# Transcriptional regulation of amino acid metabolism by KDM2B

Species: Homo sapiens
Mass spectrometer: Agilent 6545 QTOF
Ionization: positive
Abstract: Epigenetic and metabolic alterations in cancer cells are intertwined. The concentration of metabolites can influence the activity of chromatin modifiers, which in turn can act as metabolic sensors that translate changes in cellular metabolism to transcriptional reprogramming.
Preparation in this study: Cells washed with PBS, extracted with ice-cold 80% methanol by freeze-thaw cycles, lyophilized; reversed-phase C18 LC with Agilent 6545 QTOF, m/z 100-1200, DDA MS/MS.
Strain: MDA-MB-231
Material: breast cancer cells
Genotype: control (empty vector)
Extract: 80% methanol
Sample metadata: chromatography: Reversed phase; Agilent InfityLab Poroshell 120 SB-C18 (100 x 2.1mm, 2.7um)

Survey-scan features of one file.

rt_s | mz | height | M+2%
1020 | 349.294 | 1.8e5 | -
1020 | 286.245 | 1.6e5 | -
1020 | 227.211 | 1.6e5 | -
1020 | 385.203 | 1.6e5 | -
1020 | 369.383 | 6.4e5 | -
1020 | 677.680 | 6.1e5 | -
1020 | 438.266 | 6.0e5 | -
1020 | 265.252 | 2.1e5 | -
1020 | 323.255 | 2.1e5 | -
1020 | 426.412 | 1.8e5 | -
1021 | 288.253 | 1.4e6 | -
1021 | 410.347 | 8.0e5 | -
1021 | 272.258 | 4.0e5 | -
1021 | 293.208 | 4.0e5 | -
1021 | 346.330 | 1.6e5 | -
1022 | 253.216 | 9.4e5 | -
1022 | 370.294 | 4.9e5 | -
1022 | 397.414 | 2.7e5 | -
1022 | 324.253 | 2.6e5 | -
1022 | 398.373 | 2.4e5 | -
1022 | 411.430 | 1.2e6 | -
1022 | 454.373 | 7.2e5 | -
1022 | 361.326 | 5.8e5 | -
1022 | 425.409 | 5.3e5 | -
1022 | 298.273 | 4.3e5 | -
1022 | 586.398 | 2.2e5 | -
1022 | 114.055 | 2.0e5 | -
1022 | 418.315 | 1.6e5 | -
1023 | 356.370 | 5.0e5 | -
1023 | 319.303 | 2.3e5 | -
1023 | 430.406 | 2.2e5 | -
1024 | 498.399 | 6.1e5 | -
1024 | 414.321 | 4.4e5 | -
1024 | 380.197 | 7.4e5 | -
1024 | 700.507 | 5.2e5 | 20
1024 | 283.072 | 2.5e5 | -
1024 | 385.152 | 1.6e5 | -
1025 | 422.289 | 1.4e6 | -
1025 | 318.300 | 1.1e6 | -
1025 | 436.260 | 8.4e5 | -
